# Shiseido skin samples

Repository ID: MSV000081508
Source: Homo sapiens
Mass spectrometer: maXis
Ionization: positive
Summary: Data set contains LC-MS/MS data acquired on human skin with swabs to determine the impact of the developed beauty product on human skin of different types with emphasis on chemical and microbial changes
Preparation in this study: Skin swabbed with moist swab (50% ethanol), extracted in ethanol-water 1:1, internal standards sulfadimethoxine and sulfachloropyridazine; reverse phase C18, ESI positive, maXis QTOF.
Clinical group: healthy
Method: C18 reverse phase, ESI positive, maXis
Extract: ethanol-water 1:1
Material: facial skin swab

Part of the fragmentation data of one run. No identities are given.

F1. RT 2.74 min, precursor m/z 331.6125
Peak m/z = 330.112 329.111 320.208 320.105 249.112 219.100 215.169 173.059 167.070 159.079
relative abundance = 146 1000 182 723 314 249 135 158 140 141

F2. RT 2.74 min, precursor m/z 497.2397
Peak m/z = 497.235 495.243 494.310 432.146 317.138 297.148 279.148 235.058 187.078 153.020
relative abundance = 931 1000 265 234 265 460 466 282 224 224

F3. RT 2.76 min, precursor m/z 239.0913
Peak m/z = 239.091 223.050 221.128 219.082 208.057 204.912 173.927 157.022 133.086 111.117
relative abundance = 1000 52 71 63 137 83 53 107 198 81

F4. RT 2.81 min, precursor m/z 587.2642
Peak m/z = 584.814 542.261 541.253 514.523 491.593 303.110 277.095 251.085 233.070 207.052
relative abundance = 50 200 1000 47 49 75 157 80 104 90

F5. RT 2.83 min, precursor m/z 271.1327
Peak m/z = 271.131 253.118 252.962 249.117 233.070 227.104 215.065 194.067 189.047 183.081
relative abundance = 1000 125 51 87 63 84 74 53 58 50

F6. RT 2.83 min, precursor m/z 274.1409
Peak m/z = 264.060 257.252 257.152 234.948 200.088 193.066 187.077 161.068 134.069 112.993
relative abundance = 683 541 608 1000 926 514 703 845 696 777

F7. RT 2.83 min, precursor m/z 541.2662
Peak m/z = 541.262 539.269 507.512 370.155 361.092 343.116 309.825 235.060 197.046 149.063
relative abundance = 1000 806 146 146 158 172 144 146 156 149

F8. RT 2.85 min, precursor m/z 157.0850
Peak m/z = 157.084 150.083 142.990 141.099 133.976 123.080 95.085
relative abundance = 1000 32 39 34 29 49 58

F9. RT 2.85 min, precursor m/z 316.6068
Peak m/z = 315.102 305.096 301.064 284.105 280.137 278.092 249.111 214.012 187.048 159.083
relative abundance = 618 929 375 379 515 485 1000 867 366 505

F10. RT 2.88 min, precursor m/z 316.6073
Peak m/z = 314.104 305.097 301.156 296.088 271.052 269.093 249.109 207.049 170.069 167.071
relative abundance = 464 1000 430 328 257 270 455 317 289 408

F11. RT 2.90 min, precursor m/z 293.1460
Peak m/z = 293.144 277.099 271.131 257.087 251.080 249.117 233.072 196.085 189.044 89.063
relative abundance = 1000 79 113 37 46 33 69 45 35 32

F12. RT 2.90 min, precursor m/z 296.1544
Peak m/z = 296.153 294.142 241.003 219.079 216.126 202.115 181.051 169.096 126.054 123.115
relative abundance = 1000 133 76 100 96 80 82 81 78 73

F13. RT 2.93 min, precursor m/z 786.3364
Peak m/z = 735.410 635.641 615.289 493.910 423.013 393.858 393.008 367.158 366.153 330.999
relative abundance = 95 93 82 105 93 84 97 100 1000 105

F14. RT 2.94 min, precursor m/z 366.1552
Peak m/z = 366.153 351.249 332.164 294.127 266.194 251.077 248.048 246.156 132.105 122.099
relative abundance = 1000 44 36 106 53 41 35 44 34 48

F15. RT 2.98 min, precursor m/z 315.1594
Peak m/z = 315.158 293.147 277.095 218.097 207.059 189.045 188.100 149.064 133.085 89.060
relative abundance = 1000 194 85 75 53 62 37 50 66 53

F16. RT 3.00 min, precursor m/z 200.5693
Peak m/z = 199.058 188.010 184.135 183.032 181.983 176.962 159.968 124.000 111.029
relative abundance = 1000 610 461 504 666 560 440 461 624

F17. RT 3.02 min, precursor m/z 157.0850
Peak m/z = 157.084 152.952 142.022 141.088 123.083 110.073 95.082
relative abundance = 1000 26 7 24 29 28 48

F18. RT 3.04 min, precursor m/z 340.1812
Peak m/z = 340.179 338.168 316.108 315.108 295.206 288.090 240.081 231.080 167.076 89.057
relative abundance = 1000 96 66 148 72 58 140 95 122 59

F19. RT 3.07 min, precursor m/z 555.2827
Peak m/z = 555.282 553.285 497.291 496.278 495.278 462.148 392.168 375.200 337.048 295.110
relative abundance = 506 1000 56 52 118 44 53 44 44 52

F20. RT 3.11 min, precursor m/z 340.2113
Peak m/z = 327.201 265.172 257.911 220.995 195.123 187.014 134.065 133.088 112.071 102.067
relative abundance = 351 535 292 295 612 280 280 1000 391 375

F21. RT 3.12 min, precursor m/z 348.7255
Peak m/z = 326.149 325.028 319.104 305.113 198.806 188.100 177.113 133.084 131.074 89.061
relative abundance = 947 801 947 1000 977 863 809 832 794 817

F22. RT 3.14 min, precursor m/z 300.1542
Peak m/z = 300.152 283.179 278.139 234.118 233.071 207.054 196.085 181.085 181.054 133.086
relative abundance = 1000 44 96 53 52 66 61 40 58 51

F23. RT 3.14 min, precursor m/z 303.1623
Peak m/z = 303.162 290.068 267.161 260.118 259.156 244.156 237.060 193.065 181.122 152.041
relative abundance = 1000 62 112 75 70 64 77 119 60 84

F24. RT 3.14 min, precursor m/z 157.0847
Peak m/z = 157.084 139.076 123.078 123.023 120.983 114.001 97.952 95.084
relative abundance = 1000 52 45 61 42 10 37 83

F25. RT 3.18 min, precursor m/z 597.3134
Peak m/z = 597.310 574.911 540.306 539.309 464.807 442.837 397.385 380.117 369.874 221.125
relative abundance = 1000 25 50 133 26 25 32 29 24 27

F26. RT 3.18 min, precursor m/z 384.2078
Peak m/z = 384.203 367.240 290.170 255.142 254.138 248.939 228.122 181.052 155.098 133.087
relative abundance = 1000 257 268 281 545 244 351 242 358 314

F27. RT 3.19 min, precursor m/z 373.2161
Peak m/z = 364.874 360.378 257.117 188.989 166.091 147.045 144.077 133.084 102.093 95.087
relative abundance = 1000 953 925 991 897 944 991 944 972 944

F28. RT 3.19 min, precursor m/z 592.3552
Peak m/z = 592.363 589.294 443.823 433.125 357.152 323.168 271.137 255.077 190.169 147.062
relative abundance = 1000 416 373 359 342 511 373 423 394 423

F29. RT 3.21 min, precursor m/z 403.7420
Peak m/z = 395.727 395.225 381.198 283.176 276.156 233.074 177.112 166.089 133.087 89.060
relative abundance = 259 847 240 185 204 243 412 164 1000 598

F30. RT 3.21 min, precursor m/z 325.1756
Peak m/z = 325.176 323.162 277.100 245.082 230.932 215.141 210.061 144.076 114.063 89.061
relative abundance = 1000 46 42 40 36 32 31 49 35 55

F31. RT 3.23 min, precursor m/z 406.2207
Peak m/z = 406.220 403.712 403.318 396.838 339.155 283.177 245.128 210.118 133.086 89.059
relative abundance = 1000 90 43 44 43 53 45 74 107 72

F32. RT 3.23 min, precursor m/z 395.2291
Peak m/z = 393.258 393.218 371.224 284.177 283.187 221.140 188.100 177.112 133.086 89.061
relative abundance = 121 281 113 139 171 200 214 427 1000 401

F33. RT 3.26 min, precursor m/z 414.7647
Peak m/z = 406.751 406.252 265.165 239.150 221.138 210.117 199.127 177.113 133.087 89.061
relative abundance = 95 94 83 83 251 91 99 458 1000 504

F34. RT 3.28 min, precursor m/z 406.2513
Peak m/z = 371.224 221.136 199.126 195.124 181.050 177.112 155.107 133.087 131.066 89.059
relative abundance = 99 154 104 114 108 489 169 1000 106 750

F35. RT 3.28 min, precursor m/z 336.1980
Peak m/z = 310.096 298.133 254.134 253.165 177.114 147.103 134.089 133.087 103.076 89.063
relative abundance = 1000 447 319 201 521 456 217 698 799 376

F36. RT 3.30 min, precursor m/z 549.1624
Peak m/z = 549.159 489.328 488.323 467.219 337.103 310.100 298.134 215.129 199.133 181.050
relative abundance = 1000 30 133 30 45 48 31 34 47 30

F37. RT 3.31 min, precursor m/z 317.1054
Peak m/z = 310.103 300.146 299.128 298.128 280.143 279.139 251.052 211.073 200.127 123.046
relative abundance = 233 213 236 1000 158 213 159 153 258 138

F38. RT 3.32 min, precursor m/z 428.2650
Peak m/z = 371.232 283.174 243.155 221.139 177.113 155.099 134.090 133.086 102.069 89.060
relative abundance = 69 67 62 225 605 105 64 1000 61 479

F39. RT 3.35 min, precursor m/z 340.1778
Peak m/z = 340.177 326.146 325.820 284.146 282.180 233.072 184.077 165.057 158.115 123.042
relative abundance = 1000 222 247 136 147 134 122 143 121 187

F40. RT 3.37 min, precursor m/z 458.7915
Peak m/z = 450.276 283.175 265.168 232.128 221.139 188.102 177.112 166.090 133.086 89.059
relative abundance = 78 111 82 80 237 141 420 85 1000 671

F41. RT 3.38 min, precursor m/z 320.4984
Peak m/z = 313.165 302.186 277.091 251.083 249.952 233.072 205.922 201.164 183.079 89.061
relative abundance = 540 505 1000 685 465 790 448 522 610 465

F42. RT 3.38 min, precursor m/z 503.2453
Peak m/z = 481.245 480.735 480.243 472.254 469.748 469.248 464.945 447.409 251.083 233.071
relative abundance = 253 456 1000 275 324 393 201 204 261 247

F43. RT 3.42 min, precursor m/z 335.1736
Peak m/z = 335.174 333.063 277.097 240.117 218.100 206.072 205.091 161.065 133.084 103.075
relative abundance = 459 1000 130 109 83 63 52 95 79 55

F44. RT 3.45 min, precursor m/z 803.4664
Peak m/z = 803.461 801.548 800.511 799.508 783.473 757.864 609.222 541.643 538.778 263.151
relative abundance = 1000 10 21 8 6 6 8 8 6 7

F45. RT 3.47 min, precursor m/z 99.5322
Peak m/z = 80.990
relative abundance = 1000

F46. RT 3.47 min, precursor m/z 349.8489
Peak m/z = 349.851 265.164 262.108 216.104 189.046 177.116 144.071 134.085 133.087 89.061
relative abundance = 789 154 182 236 146 784 157 190 1000 622

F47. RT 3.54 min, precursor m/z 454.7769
Peak m/z = 446.763 446.262 283.178 233.069 188.104 177.110 147.100 133.086 103.078 89.060
relative abundance = 368 904 469 492 414 433 761 1000 630 592

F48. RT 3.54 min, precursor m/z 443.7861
Peak m/z = 283.175 265.167 221.136 191.125 188.102 177.112 147.103 133.087 103.076 89.061
relative abundance = 204 205 214 221 175 826 575 1000 906 750

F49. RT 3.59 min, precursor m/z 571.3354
Peak m/z = 571.337 569.352 568.855 375.194 283.178 254.145 188.105 177.112 133.087 89.059
relative abundance = 151 160 173 152 145 215 159 614 866 1000

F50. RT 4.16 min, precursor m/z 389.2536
Peak m/z = 389.252 387.242 387.211 369.194 368.884 351.190 326.176 287.115 269.108 102.097
relative abundance = 1000 122 325 60 68 77 65 72 70 72

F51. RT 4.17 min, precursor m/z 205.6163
Peak m/z = 203.106 194.108 189.047 185.099 184.100 179.145 172.110 159.087 154.101 149.083
relative abundance = 1000 311 379 960 296 248 464 242 367 353

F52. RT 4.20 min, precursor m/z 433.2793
Peak m/z = 433.277 427.720 426.850 403.710 391.153 262.132 252.158 177.094 175.100 95.084
relative abundance = 1000 37 46 36 48 42 36 48 40 37

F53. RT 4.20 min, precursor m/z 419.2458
Peak m/z = 419.245 417.237 417.190 416.741 245.082 217.130 187.114 151.084 147.100 103.076
relative abundance = 1000 127 69 143 73 80 80 86 67 81

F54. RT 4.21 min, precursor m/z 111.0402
Peak m/z = 99.012 97.031 88.023 79.017 78.000
relative abundance = 149 358 1000 178 167

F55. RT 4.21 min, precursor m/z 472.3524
Peak m/z = 472.349 470.327 470.235 469.936 385.107 364.918 206.153 161.114 117.091 103.076
relative abundance = 1000 82 64 72 67 79 64 118 109 176

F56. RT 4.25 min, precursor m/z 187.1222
Peak m/z = 187.124 152.052 134.940
relative abundance = 1000 72 56

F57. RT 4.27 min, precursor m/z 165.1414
Peak m/z = 138.128 111.118
relative abundance = 414 1000

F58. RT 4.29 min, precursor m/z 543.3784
Peak m/z = 534.190 311.214 251.179 177.115 161.121 159.045 147.101 133.091 117.090 103.075
relative abundance = 227 254 222 247 279 229 244 329 444 1000

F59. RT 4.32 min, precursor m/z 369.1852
Peak m/z = 369.182 354.218 323.235 273.131 213.069 212.071 184.078 156.081 154.065 103.064
relative abundance = 702 104 98 101 102 1000 547 204 129 145

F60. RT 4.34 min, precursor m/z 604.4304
Peak m/z = 604.427 591.608 465.293 233.071 177.114 147.102 133.085 117.091 111.076 103.077
relative abundance = 1000 70 75 80 127 91 276 193 72 117

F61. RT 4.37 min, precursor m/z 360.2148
Peak m/z = 360.214 342.910 339.961 339.132 255.267 221.067 177.115 117.095 103.074 95.089
relative abundance = 1000 199 236 230 228 234 299 240 270 195

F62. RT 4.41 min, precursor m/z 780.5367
Peak m/z = 780.534 778.111 769.963 661.784 653.104 275.158 191.125 137.061 117.093 103.077
relative abundance = 1000 28 33 29 36 30 39 31 47 55

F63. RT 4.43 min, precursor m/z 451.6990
Peak m/z = 449.270 448.772 441.190 440.689 440.191 431.682 431.182 349.007 293.022 275.008
relative abundance = 85 154 138 608 1000 165 114 84 114 84

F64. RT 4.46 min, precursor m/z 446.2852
Peak m/z = 446.283 261.133 233.069 195.113 175.135 161.115 147.102 133.086 117.090 103.077
relative abundance = 492 262 346 288 259 262 936 707 410 1000

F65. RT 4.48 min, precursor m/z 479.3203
Peak m/z = 477.279 239.152 221.137 191.128 177.114 147.101 133.087 117.091 103.075 89.060
relative abundance = 199 121 181 284 226 548 648 256 1000 385

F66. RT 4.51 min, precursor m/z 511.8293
Peak m/z = 493.270 191.132 178.126 177.111 161.116 147.103 133.087 117.091 103.075 89.057
relative abundance = 164 176 167 463 251 798 543 807 1000 294

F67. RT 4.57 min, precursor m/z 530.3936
Peak m/z = 530.389 507.498 233.180 220.163 205.145 187.151 161.118 131.104 117.091 103.078
relative abundance = 1000 61 42 41 33 33 51 90 171 101

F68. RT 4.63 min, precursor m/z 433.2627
Peak m/z = 433.258 431.281 431.250 430.758 177.111 147.103 133.087 117.092 103.075 89.058
relative abundance = 1000 73 62 104 72 105 74 226 293 86

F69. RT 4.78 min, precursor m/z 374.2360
Peak m/z = 374.238 341.259 319.254 319.000 314.270 313.218 298.921 279.234 211.055 202.111
relative abundance = 1000 148 142 155 167 161 254 235 125 178

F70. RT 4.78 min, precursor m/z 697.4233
Peak m/z = 697.414 695.441 695.338 694.927 694.406 362.984 333.922 133.087 117.091 103.076
relative abundance = 1000 108 57 133 91 56 55 59 97 154

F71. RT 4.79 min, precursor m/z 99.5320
Peak m/z = 97.027 91.027 88.024 80.994 79.017 78.999
relative abundance = 195 353 1000 174 434 213

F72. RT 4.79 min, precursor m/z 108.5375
Peak m/z = 98.015 88.024
relative abundance = 1000 818

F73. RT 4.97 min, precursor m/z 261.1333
Peak m/z = 261.132 259.239 249.949 228.211 225.019 211.901 207.096 203.912 162.126 154.120
relative abundance = 1000 38 64 77 22 68 68 49 74 13

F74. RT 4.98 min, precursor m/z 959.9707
Peak m/z = 959.958 840.588 798.646 756.431 695.232 487.298 360.152 348.147 175.072 167.067
relative abundance = 1000 249 329 467 422 316 249 348 320 271

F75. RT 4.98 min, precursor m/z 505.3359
Peak m/z = 505.331 481.476 253.135 217.121 177.114 162.107 133.090 103.075 90.064 89.058
relative abundance = 1000 103 115 169 121 116 255 141 101 113

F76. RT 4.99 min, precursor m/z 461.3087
Peak m/z = 461.310 459.257 458.346 407.235 239.140 177.118 131.109 117.093 104.087 87.079
relative abundance = 1000 119 125 93 176 152 131 91 100 94

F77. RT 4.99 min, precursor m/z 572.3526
Peak m/z = 550.642 480.296 460.676 419.842 384.808 274.889 274.177 175.133 117.090 89.060
relative abundance = 884 607 652 762 658 781 1000 735 710 691

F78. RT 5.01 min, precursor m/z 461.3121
Peak m/z = 446.861 444.297 260.091 237.797 216.121 177.113 166.110 133.087 117.092 103.074
relative abundance = 623 463 459 489 554 1000 502 693 463 745

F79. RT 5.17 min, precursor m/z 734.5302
Peak m/z = 734.528 594.348 580.924 496.319 175.134 161.118 147.105 131.107 117.090 103.075
relative abundance = 1000 17 16 17 24 47 43 20 60 58

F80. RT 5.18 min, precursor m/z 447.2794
Peak m/z = 447.275 445.279 444.773 260.160 209.130 191.125 177.113 147.102 131.108 103.077
relative abundance = 1000 73 75 82 50 82 84 70 70 274

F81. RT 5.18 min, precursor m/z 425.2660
Peak m/z = 425.260 357.235 261.111 207.087 161.121 157.105 147.104 133.086 117.091 103.076
relative abundance = 1000 73 97 70 65 62 109 79 247 151

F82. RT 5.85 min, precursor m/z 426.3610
Peak m/z = 426.358 424.145 423.170 410.158 406.165 405.162 308.267 307.264 306.182
relative abundance = 1000 16 24 15 30 27 54 365 18

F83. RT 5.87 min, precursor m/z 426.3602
Peak m/z = 426.358 408.278 405.163 308.267 307.264 173.133 109.101
relative abundance = 1000 24 48 126 589 24 32

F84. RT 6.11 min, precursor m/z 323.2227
Peak m/z = 323.224 321.254 321.172 321.119 301.903 279.183 244.904 241.194 189.038 128.116
relative abundance = 1000 116 125 138 213 96 135 110 102 148

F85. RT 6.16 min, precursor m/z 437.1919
Peak m/z = 437.187 419.179 401.170 383.155 365.141 357.233 341.268 331.221 243.164 222.978
relative abundance = 986 1000 69 171 89 64 71 68 95 128

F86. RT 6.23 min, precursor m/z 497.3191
Peak m/z = 497.313 495.309 494.801 309.280 227.200 219.156 177.107 133.087 117.092 89.063
relative abundance = 1000 211 142 201 305 193 233 279 183 256

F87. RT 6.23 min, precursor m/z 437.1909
Peak m/z = 437.186 423.236 420.182 419.178 419.140 401.157 397.242 365.140 287.211 271.126
relative abundance = 448 70 215 1000 63 69 60 56 73 69

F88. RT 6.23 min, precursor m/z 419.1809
Peak m/z = 419.185 417.299 402.429 401.174 368.872 365.150 305.081 277.003 227.200 223.071
relative abundance = 1000 230 164 424 188 284 160 261 377 201

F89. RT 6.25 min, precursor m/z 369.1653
Peak m/z = 369.160 367.262 351.156 349.356 295.210 227.096 208.963 190.954 172.942 136.922
relative abundance = 1000 158 142 107 124 110 157 173 322 219

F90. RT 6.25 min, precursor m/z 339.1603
Peak m/z = 339.160 337.109 330.917 322.263 296.169 220.938 207.210 108.089 96.088 81.075
relative abundance = 1000 71 91 86 130 133 111 99 109 165

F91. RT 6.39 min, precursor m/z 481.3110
Peak m/z = 479.283 377.228 338.666 337.186 329.187 265.163 227.198 177.114 133.102 133.085
relative abundance = 1000 377 261 503 358 290 710 638 242 396

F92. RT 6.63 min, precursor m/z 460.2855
Peak m/z = 460.286 458.320 457.782 457.269 431.014 227.200 183.176 147.114 103.075 102.069
relative abundance = 681 149 124 116 103 1000 94 91 116 86

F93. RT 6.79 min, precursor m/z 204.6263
Peak m/z = 202.121 193.187 167.020 156.049 149.014 135.116 131.001 119.001 105.033 95.086
relative abundance = 386 210 287 213 1000 114 515 395 299 251

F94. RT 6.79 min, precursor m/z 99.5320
Peak m/z = 97.028
relative abundance = 1000

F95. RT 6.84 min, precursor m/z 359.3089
Peak m/z = 359.312 357.225 347.189 299.273 251.089 178.165 126.025 121.100 109.101 91.058
relative abundance = 1000 331 521 438 331 397 384 913 318 500

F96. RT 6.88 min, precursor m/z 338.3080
Peak m/z = 338.308 315.179 315.151 297.173 297.148 296.265 266.848 219.037 217.032 203.056
relative abundance = 1000 255 94 398 188 101 102 123 194 117

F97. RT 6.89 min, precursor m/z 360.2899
Peak m/z = 360.287 347.284 340.972 302.133 293.183 263.084 229.198 215.130 206.911 202.105
relative abundance = 1000 271 350 278 267 300 256 300 256 325

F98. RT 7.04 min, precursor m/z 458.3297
Peak m/z = 458.328 456.339 455.334 281.249 233.065 196.128 173.095 158.121 131.085 95.085
relative abundance = 1000 162 86 63 76 60 67 122 56 79

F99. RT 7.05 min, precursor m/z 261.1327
Peak m/z = 261.132 215.883 97.991
relative abundance = 1000 58 27

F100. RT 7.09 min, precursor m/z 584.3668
Peak m/z = 584.362 582.384 581.889 311.298 283.267 256.234 255.231 177.113 173.101 166.088
relative abundance = 1000 75 99 35 32 82 420 51 38 49

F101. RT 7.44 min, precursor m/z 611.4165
Peak m/z = 611.414 608.362 563.285 546.359 453.336 311.295 284.271 283.267 268.157 255.229
relative abundance = 1000 38 36 33 34 39 37 48 37 89

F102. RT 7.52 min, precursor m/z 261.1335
Peak m/z = 238.915 208.993 143.972
relative abundance = 868 843 1000

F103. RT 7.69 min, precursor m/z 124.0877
Peak m/z = 124.124 124.088 124.042
relative abundance = 131 1000 200

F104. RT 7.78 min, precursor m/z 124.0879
Peak m/z = 124.087 107.057
relative abundance = 1000 54

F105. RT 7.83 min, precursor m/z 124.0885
Peak m/z = 124.561 124.375 124.087 124.061 124.033 123.803
relative abundance = 41 56 1000 142 103 46

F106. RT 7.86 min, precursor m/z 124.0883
Peak m/z = 124.116 124.087 124.036 123.088
relative abundance = 109 1000 143 148

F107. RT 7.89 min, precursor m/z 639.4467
Peak m/z = 639.443 637.424 623.475 570.330 353.268 331.180 312.298 311.294 309.271 89.060
relative abundance = 1000 38 28 29 35 43 66 82 34 32

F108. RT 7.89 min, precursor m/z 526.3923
Peak m/z = 526.386 523.358 468.351 467.365 413.785 339.282 235.170 189.163 151.119 99.039
relative abundance = 1000 304 322 156 211 172 158 183 283 162

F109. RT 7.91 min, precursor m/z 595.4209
Peak m/z = 595.417 580.459 492.146 385.807 337.306 311.299 297.281 294.825 244.850 159.102
relative abundance = 1000 60 52 52 43 155 42 72 45 43

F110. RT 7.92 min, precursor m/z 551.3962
Peak m/z = 551.392 548.502 536.988 535.432 529.680 499.113 472.491 360.309 297.275 189.025
relative abundance = 1000 108 100 87 82 81 87 98 242 84

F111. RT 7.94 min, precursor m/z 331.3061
Peak m/z = 331.304 329.280 329.190 313.284 283.165 253.287 224.775 209.985 203.180 93.035
relative abundance = 1000 124 97 103 52 83 35 124 153 188

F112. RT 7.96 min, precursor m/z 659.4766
Peak m/z = 659.471 657.436 383.095 359.222 329.226 311.283 269.254 252.883 236.095 185.086
relative abundance = 1000 67 48 52 42 77 42 52 53 37

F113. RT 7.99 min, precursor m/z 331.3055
Peak m/z = 331.304 329.186 327.787 326.702 313.350 313.289 304.272 259.873 217.159 184.890
relative abundance = 1000 215 101 166 147 230 399 270 196 163

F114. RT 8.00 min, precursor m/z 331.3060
Peak m/z = 331.305 329.190 313.170 306.862 289.074 268.263 254.293 235.212 222.909 175.144
relative abundance = 1000 131 169 188 127 216 171 141 204 160

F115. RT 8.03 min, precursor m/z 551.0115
Peak m/z = 548.593 539.989 537.002 527.994 311.299 230.874 229.978 206.076 153.986 115.964
relative abundance = 374 363 1000 655 416 292 302 399 317 299

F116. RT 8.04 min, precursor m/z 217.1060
Peak m/z = 217.107 205.117 200.127 129.971
relative abundance = 1000 120 140 153

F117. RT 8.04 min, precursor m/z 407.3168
Peak m/z = 407.314 371.299 363.891 340.863 297.252 293.221 171.104 156.998 114.055 101.067
relative abundance = 1000 124 147 117 128 178 131 172 128 181

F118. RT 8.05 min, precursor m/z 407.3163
Peak m/z = 407.312 351.834 348.801 324.079 294.883 283.245 260.853 227.184 172.994 150.996
relative abundance = 1000 188 281 197 188 270 208 211 287 352
